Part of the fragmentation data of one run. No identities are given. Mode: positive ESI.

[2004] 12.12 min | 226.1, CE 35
m/z | Int.
----- | -----
208.9 | 999
163.1 | 131
180.2 | 19
145.1 | 12

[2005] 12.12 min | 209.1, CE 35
m/z | Int.
----- | -----
162.9 | 999
145.0 | 101
191.1 | 48
193.1 | 22
151.1 | 11

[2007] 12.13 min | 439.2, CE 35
m/z | Int.
----- | -----
231.2 | 999
393.1 | 25
421.3 | 16
334.5 | 11

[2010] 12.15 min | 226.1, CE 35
m/z | Int.
----- | -----
208.9 | 999
163.0 | 136
180.2 | 16
145.0 | 13

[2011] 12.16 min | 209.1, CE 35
m/z | Int.
----- | -----
163.0 | 999
145.0 | 113
191.2 | 49
193.1 | 21

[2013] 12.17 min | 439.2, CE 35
m/z | Int.
----- | -----
231.1 | 999
393.0 | 20
421.2 | 11

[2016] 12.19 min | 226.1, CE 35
m/z | Int.
----- | -----
208.9 | 999
162.9 | 121
180.2 | 12
145.0 | 11

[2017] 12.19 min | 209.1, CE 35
m/z | Int.
----- | -----
163.0 | 999
145.1 | 113
191.1 | 32
193.0 | 16

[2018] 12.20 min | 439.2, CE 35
m/z | Int.
----- | -----
231.1 | 999
393.1 | 18
421.2 | 12

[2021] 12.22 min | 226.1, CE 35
m/z | Int.
----- | -----
208.8 | 999
163.0 | 124
180.2 | 15
145.1 | 11

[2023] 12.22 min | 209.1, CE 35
m/z | Int.
----- | -----
163.0 | 999
145.0 | 111
191.2 | 29
181.1 | 14
150.1 | 12
193.1 | 11
151.2 | 10

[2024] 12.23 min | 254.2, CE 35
m/z | Int.
----- | -----
208.2 | 999
163.3 | 889
236.1 | 780
237.0 | 436
209.2 | 217
219.0 | 174
166.0 | 171
226.2 | 145
190.1 | 128
239.2 | 104
212.2 | 103
245.4 | 82
210.2 | 79
194.2 | 79
195.2 | 78
197.1 | 69
254.3 | 69
193.5 | 66

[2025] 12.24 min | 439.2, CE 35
m/z | Int.
----- | -----
231.1 | 999
421.3 | 55
310.3 | 30
420.6 | 28
334.5 | 18
333.1 | 13
393.1 | 13

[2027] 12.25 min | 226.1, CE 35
m/z | Int.
----- | -----
208.9 | 999
163.0 | 125
180.1 | 13
145.2 | 10

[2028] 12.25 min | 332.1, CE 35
m/z | Int.
----- | -----
314.2 | 999
228.2 | 466
152.1 | 75
170.2 | 74
108.1 | 28
136.1 | 20

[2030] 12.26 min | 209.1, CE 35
m/z | Int.
----- | -----
162.9 | 999
145.0 | 117
191.2 | 41
200.1 | 18
181.2 | 17
151.1 | 13
193.1 | 12
150.1 | 11

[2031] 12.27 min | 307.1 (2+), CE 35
m/z | Int.
----- | -----
355.3 | 999
130.0 | 755
298.6 | 723
484.2 | 544
275.7 | 373
242.8 | 250
269.7 | 221
538.2 | 144
409.2 | 140
247.0 | 65
356.3 | 53
381.1 | 50
299.4 | 46
485.2 | 38
261.0 | 36
289.2 | 34
466.4 | 33
231.2 | 21

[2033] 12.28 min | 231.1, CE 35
m/z | Int.
----- | -----
142.1 | 999
206.9 | 808
143.2 | 612
213.1 | 386
214.2 | 362
184.2 | 334
186.4 | 289
158.0 | 282
212.0 | 239
70.1 | 209
208.8 | 199
174.1 | 185
185.1 | 182
170.0 | 119
171.1 | 112
167.9 | 111
127.1 | 110
200.7 | 108

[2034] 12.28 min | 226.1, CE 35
m/z | Int.
----- | -----
209.0 | 999
208.4 | 160
163.1 | 147
180.1 | 20

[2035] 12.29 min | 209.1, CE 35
m/z | Int.
----- | -----
163.0 | 999
145.0 | 120
191.1 | 78
199.9 | 44
193.1 | 27
188.6 | 23
86.1 | 21
167.1 | 17
181.2 | 16
151.2 | 16
192.0 | 15
165.1 | 15
150.1 | 13
185.9 | 13
190.4 | 11

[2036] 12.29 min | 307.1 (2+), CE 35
m/z | Int.
----- | -----
355.1 | 999
298.6 | 802
130.0 | 801
484.2 | 583
275.6 | 443
242.7 | 304
269.7 | 297
538.3 | 147
409.2 | 141
247.0 | 113
289.1 | 93
381.2 | 71
299.3 | 66
261.1 | 65
356.2 | 65
231.3 | 45
257.2 | 29
485.2 | 26

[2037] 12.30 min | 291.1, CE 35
m/z | Int.
----- | -----
129.0 | 999
273.2 | 457
185.1 | 216
274.2 | 138
272.3 | 121
248.3 | 64
267.8 | 61
229.4 | 58
245.1 | 52
175.1 | 49
231.0 | 48
268.8 | 44
282.4 | 39
228.2 | 38
275.3 | 37
262.2 | 29
247.4 | 29
241.2 | 26

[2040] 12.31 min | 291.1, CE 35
m/z | Int.
----- | -----
129.0 | 999
273.2 | 500
185.1 | 261
262.7 | 127
269.4 | 117
274.1 | 106
189.0 | 83
268.5 | 75
277.3 | 71
282.3 | 65
245.0 | 64
275.3 | 62
272.1 | 61
276.3 | 58
147.2 | 45
284.6 | 43
261.3 | 41
246.1 | 40

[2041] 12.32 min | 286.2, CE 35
m/z | Int.
----- | -----
269.0 | 999
107.0 | 186
268.3 | 170
277.2 | 30
165.1 | 24
166.1 | 22
241.3 | 22
240.1 | 22
271.3 | 18
228.2 | 15
255.3 | 14
167.2 | 13
130.1 | 13
89.1 | 12
124.1 | 11
258.3 | 10

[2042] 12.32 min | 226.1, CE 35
m/z | Int.
----- | -----
208.9 | 999
163.0 | 115
180.3 | 18
217.2 | 13

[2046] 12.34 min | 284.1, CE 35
m/z | Int.
----- | -----
165.1 | 999
150.1 | 232
266.1 | 106
119.0 | 58
183.1 | 56
135.1 | 35
152.2 | 21
149.1 | 11

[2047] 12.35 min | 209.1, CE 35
m/z | Int.
----- | -----
163.0 | 999
191.1 | 261
145.0 | 142
193.1 | 130
86.0 | 50
181.2 | 48
151.1 | 45
150.1 | 43
87.0 | 43
192.1 | 35
200.0 | 33
167.1 | 29
197.2 | 29
188.4 | 27
173.2 | 27
125.1 | 25
186.2 | 23
167.9 | 22

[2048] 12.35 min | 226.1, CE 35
m/z | Int.
----- | -----
209.0 | 999
208.4 | 294
162.9 | 149
184.9 | 25
180.2 | 24
145.1 | 13
197.4 | 10

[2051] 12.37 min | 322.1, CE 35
m/z | Int.
----- | -----
193.1 | 999
176.1 | 104
304.1 | 67
194.1 | 59
158.1 | 56
233.1 | 43
175.3 | 35
305.3 | 14
177.0 | 11
303.2 | 11

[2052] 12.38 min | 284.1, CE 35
m/z | Int.
----- | -----
165.1 | 999
150.1 | 240
266.1 | 101
183.1 | 55
119.0 | 54
135.1 | 30
152.2 | 19
120.1 | 12

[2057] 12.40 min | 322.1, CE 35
m/z | Int.
----- | -----
193.1 | 999
176.1 | 126
158.1 | 74
304.2 | 65
194.2 | 62
233.1 | 47
175.2 | 28
305.1 | 23
277.1 | 10

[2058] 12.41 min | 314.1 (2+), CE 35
m/z | Int.
----- | -----
369.2 | 999
305.6 | 713
130.0 | 690
498.2 | 611
249.7 | 534
282.6 | 221
276.6 | 141
240.7 | 134
273.8 | 106
409.2 | 79
538.2 | 76
552.3 | 64
296.0 | 60
296.9 | 52
423.2 | 52
370.2 | 50
499.3 | 41
231.1 | 32

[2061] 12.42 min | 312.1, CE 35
m/z | Int.
----- | -----
294.9 | 999
294.2 | 198
133.0 | 80
163.0 | 57
259.1 | 50
150.1 | 46
284.2 | 26
145.2 | 15
302.9 | 12
269.2 | 11
312.3 | 11
267.1 | 11
266.2 | 10

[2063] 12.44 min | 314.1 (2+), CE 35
m/z | Int.
----- | -----
369.2 | 999
130.0 | 973
305.7 | 855
498.1 | 635
249.8 | 598
282.6 | 276
276.8 | 170
296.1 | 159
296.9 | 150
370.2 | 150
240.6 | 134
499.2 | 115
273.8 | 105
283.4 | 96
538.2 | 82
371.2 | 78
423.2 | 78
409.2 | 74

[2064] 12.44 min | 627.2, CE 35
m/z | Int.
----- | -----
498.2 | 999
369.2 | 894
609.2 | 201
480.2 | 60
423.3 | 17
538.3 | 14
409.2 | 11

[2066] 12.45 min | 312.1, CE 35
m/z | Int.
----- | -----
295.0 | 999
294.3 | 241
133.0 | 86
163.0 | 74
150.1 | 67
258.9 | 54
284.2 | 22
145.0 | 21

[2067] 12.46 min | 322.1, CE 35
m/z | Int.
----- | -----
193.1 | 999
176.2 | 126
304.2 | 108
158.1 | 59
175.2 | 42
305.2 | 42
233.1 | 41
259.1 | 15
276.0 | 13
312.9 | 11

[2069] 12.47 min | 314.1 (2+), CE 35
m/z | Int.
----- | -----
369.2 | 999
130.1 | 852
249.7 | 577
305.6 | 573
498.2 | 476
296.1 | 292
282.8 | 283
240.7 | 171
297.0 | 161
306.4 | 151
499.2 | 146
276.8 | 144
370.1 | 136
295.3 | 111
409.2 | 91
273.7 | 90
371.2 | 80
500.3 | 68

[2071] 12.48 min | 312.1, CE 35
m/z | Int.
----- | -----
294.9 | 999
133.0 | 77
150.2 | 69
163.0 | 64
259.0 | 42
145.1 | 17

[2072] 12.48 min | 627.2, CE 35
m/z | Int.
----- | -----
498.2 | 999
369.2 | 908
609.2 | 189
480.4 | 42
423.3 | 17
552.2 | 16
538.2 | 14
409.3 | 14

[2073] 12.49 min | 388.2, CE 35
m/z | Int.
----- | -----
344.3 | 999
209.0 | 157
325.0 | 71
122.2 | 59
162.9 | 47
302.3 | 42
371.0 | 39
370.3 | 21
145.0 | 21
140.2 | 16

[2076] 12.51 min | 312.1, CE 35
m/z | Int.
----- | -----
294.9 | 999
133.0 | 72
163.0 | 66
150.2 | 46
259.1 | 44
145.1 | 18

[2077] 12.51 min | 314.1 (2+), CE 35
m/z | Int.
----- | -----
369.2 | 999
130.1 | 707
498.2 | 651
305.5 | 622
249.7 | 485
282.6 | 250
297.1 | 185
240.6 | 135
276.7 | 130
296.1 | 124
248.2 | 122
538.1 | 75
409.2 | 66
273.7 | 65
233.1 | 58
423.2 | 48
552.3 | 40
295.3 | 39

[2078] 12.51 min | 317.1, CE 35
m/z | Int.
----- | -----
185.1 | 999
155.0 | 250
299.1 | 170
300.1 | 99
255.2 | 97
298.3 | 57
186.2 | 45
271.0 | 38
275.8 | 31
273.2 | 29
272.2 | 28
308.2 | 26
307.5 | 24
301.3 | 24
204.4 | 22
253.0 | 21
259.0 | 20
246.4 | 19

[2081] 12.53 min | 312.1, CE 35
m/z | Int.
----- | -----
294.9 | 999
133.0 | 80
163.1 | 56
258.8 | 45
150.1 | 17
293.2 | 16
145.1 | 15

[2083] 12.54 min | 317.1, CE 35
m/z | Int.
----- | -----
185.1 | 999
155.1 | 259
299.2 | 153
255.2 | 71
300.3 | 67
298.3 | 66
270.9 | 51
186.2 | 49
273.3 | 42
129.1 | 31
308.3 | 26
281.5 | 25
204.4 | 24
251.5 | 23
301.5 | 22
276.1 | 21
259.2 | 21
133.0 | 20

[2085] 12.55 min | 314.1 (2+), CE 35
m/z | Int.
----- | -----
369.2 | 999
130.0 | 766
305.6 | 630
498.2 | 619
249.7 | 537
248.2 | 397
297.0 | 254
282.6 | 241
296.3 | 190
240.7 | 118
276.6 | 111
273.6 | 94
233.1 | 87
409.2 | 84
182.1 | 70
538.2 | 65
423.1 | 53
295.4 | 43

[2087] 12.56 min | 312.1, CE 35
m/z | Int.
----- | -----
294.8 | 999
133.0 | 74
163.0 | 61
258.9 | 51
293.1 | 16
145.0 | 15

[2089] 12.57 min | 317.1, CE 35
m/z | Int.
----- | -----
185.0 | 999
155.1 | 245
299.2 | 223
271.2 | 108
255.1 | 92
300.1 | 65
154.5 | 58
287.1 | 49
307.5 | 41
186.2 | 40
236.5 | 30
301.5 | 29
260.5 | 27
245.1 | 27
213.3 | 26
274.2 | 26
298.2 | 26
257.4 | 25

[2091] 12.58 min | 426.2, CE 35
m/z | Int.
----- | -----
132.1 | 999
408.2 | 32
418.1 | 20
294.2 | 14
380.3 | 12
394.9 | 10

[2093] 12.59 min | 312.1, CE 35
m/z | Int.
----- | -----
294.9 | 999
133.1 | 79
162.9 | 59
259.0 | 42
293.2 | 41
145.1 | 16
267.1 | 13

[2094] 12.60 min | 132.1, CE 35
m/z | Int.
----- | -----
87.0 | 999
86.0 | 149
116.1 | 19

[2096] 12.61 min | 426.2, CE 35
m/z | Int.
----- | -----
132.1 | 999
408.2 | 63
295.2 | 29
250.1 | 24
246.3 | 22
380.1 | 20
336.3 | 18
264.3 | 18
390.2 | 18
409.0 | 17
311.4 | 17
360.0 | 14
314.3 | 14
381.3 | 13
176.0 | 12
188.0 | 11
339.2 | 11
416.7 | 11

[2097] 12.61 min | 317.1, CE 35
m/z | Int.
----- | -----
185.1 | 999
299.3 | 413
271.1 | 242
155.1 | 214
255.3 | 192
298.6 | 180
300.2 | 134
275.8 | 126
307.6 | 99
186.3 | 89
273.2 | 82
274.5 | 77
308.4 | 64
287.3 | 64
254.3 | 64
170.1 | 62
272.2 | 58
270.4 | 47

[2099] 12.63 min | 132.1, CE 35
m/z | Int.
----- | -----
86.1 | 999
87.2 | 91

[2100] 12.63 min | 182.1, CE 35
m/z | Int.
----- | -----
165.0 | 999
136.1 | 256
140.8 | 10

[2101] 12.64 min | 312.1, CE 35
m/z | Int.
----- | -----
294.9 | 999
294.2 | 99
133.1 | 80
163.0 | 61
259.1 | 35
293.5 | 33
284.1 | 28
150.2 | 24
145.0 | 22
267.2 | 18
266.1 | 17
255.3 | 12
283.5 | 12

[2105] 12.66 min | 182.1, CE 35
m/z | Int.
----- | -----
165.0 | 999
136.1 | 269
166.1 | 85
142.0 | 59
162.9 | 25
137.1 | 24
141.1 | 12

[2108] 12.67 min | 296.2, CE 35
m/z | Int.
----- | -----
278.0 | 999
251.1 | 775
279.0 | 616
196.2 | 454
281.4 | 261
250.1 | 227
254.3 | 226
296.4 | 201
255.2 | 179
252.2 | 168
268.2 | 143
287.3 | 131
286.7 | 128
253.2 | 128
233.0 | 124
215.3 | 103
280.3 | 98
260.2 | 93

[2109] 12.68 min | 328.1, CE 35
m/z | Int.
----- | -----
166.1 | 999
310.9 | 330
249.0 | 297
293.1 | 148
310.3 | 109
309.2 | 14

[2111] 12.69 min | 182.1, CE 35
m/z | Int.
----- | -----
165.1 | 999
136.1 | 251
166.1 | 78
142.0 | 58
137.1 | 24
163.0 | 24

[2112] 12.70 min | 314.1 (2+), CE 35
m/z | Int.
----- | -----
369.2 | 999
130.1 | 703
305.6 | 612
498.2 | 584
249.7 | 528
282.7 | 248
296.2 | 192
276.6 | 118
240.7 | 104
538.2 | 79
409.2 | 74
423.2 | 58
297.2 | 53
552.3 | 47
136.2 | 43
370.3 | 41
306.3 | 38
273.8 | 37

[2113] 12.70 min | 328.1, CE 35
m/z | Int.
----- | -----
166.1 | 999
310.9 | 391
249.0 | 345
293.1 | 145
310.1 | 47
292.4 | 20
309.2 | 18
275.2 | 11

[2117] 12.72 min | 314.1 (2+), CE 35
m/z | Int.
----- | -----
369.1 | 999
130.0 | 809
305.6 | 630
498.2 | 594
249.6 | 493
282.7 | 245
306.5 | 228
370.1 | 171
250.4 | 162
240.8 | 151
276.8 | 129
499.2 | 110
371.2 | 104
296.3 | 100
273.8 | 77
297.1 | 74
283.4 | 71
538.3 | 61

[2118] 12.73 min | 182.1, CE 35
m/z | Int.
----- | -----
165.1 | 999
136.1 | 255

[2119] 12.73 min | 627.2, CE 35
m/z | Int.
----- | -----
498.2 | 999
369.2 | 898
609.3 | 200
480.3 | 50
423.2 | 18
538.3 | 14
552.2 | 11

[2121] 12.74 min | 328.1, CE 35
m/z | Int.
----- | -----
310.8 | 999
166.1 | 749
249.0 | 442
293.0 | 370
309.5 | 32
275.2 | 32
231.1 | 19
283.1 | 13
284.2 | 12

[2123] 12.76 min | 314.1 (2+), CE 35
m/z | Int.
----- | -----
369.2 | 999
130.0 | 869
305.7 | 699
249.8 | 601
498.2 | 594
282.7 | 336
240.8 | 157
370.1 | 156
276.6 | 123
499.2 | 101
297.1 | 91
538.1 | 87
552.2 | 82
296.2 | 75
273.7 | 74
500.3 | 71
371.1 | 65
131.1 | 61

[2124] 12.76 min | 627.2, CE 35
m/z | Int.
----- | -----
498.2 | 999
369.2 | 940
609.2 | 207
480.3 | 51
423.3 | 20
409.3 | 16
552.2 | 16
538.2 | 15

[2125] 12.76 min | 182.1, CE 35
m/z | Int.
----- | -----
165.1 | 999
136.1 | 253
141.0 | 11

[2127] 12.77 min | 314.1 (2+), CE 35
m/z | Int.
----- | -----
369.2 | 999
130.1 | 775
305.7 | 670
249.7 | 641
498.2 | 609
282.8 | 345
276.9 | 154
370.2 | 132
499.3 | 120
273.8 | 95
240.5 | 89
538.3 | 87
423.2 | 62
296.4 | 61
409.2 | 59
552.3 | 56
131.2 | 38
297.2 | 35

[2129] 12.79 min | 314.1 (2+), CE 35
m/z | Int.
----- | -----
369.2 | 999
130.0 | 827
305.6 | 655
249.7 | 591
498.2 | 579
282.7 | 281
276.8 | 174
370.2 | 170
240.6 | 143
306.2 | 130
499.2 | 99
283.3 | 88
296.1 | 81
273.8 | 73
297.1 | 72
538.2 | 69
371.3 | 66
269.5 | 61

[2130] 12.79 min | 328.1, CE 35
m/z | Int.
----- | -----
310.8 | 999
293.0 | 415
166.2 | 151
249.0 | 121
275.1 | 49
309.5 | 14

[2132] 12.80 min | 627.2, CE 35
m/z | Int.
----- | -----
498.2 | 999
369.2 | 910
609.2 | 219
480.3 | 55
538.2 | 14
423.2 | 14
409.2 | 13
552.3 | 10

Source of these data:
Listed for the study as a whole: Medicago truncatula, blank sample
Acquired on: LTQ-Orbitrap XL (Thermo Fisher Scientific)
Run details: treatment: Unlabeled; tissue: shoot; cultivar: Jemalong A17
Study: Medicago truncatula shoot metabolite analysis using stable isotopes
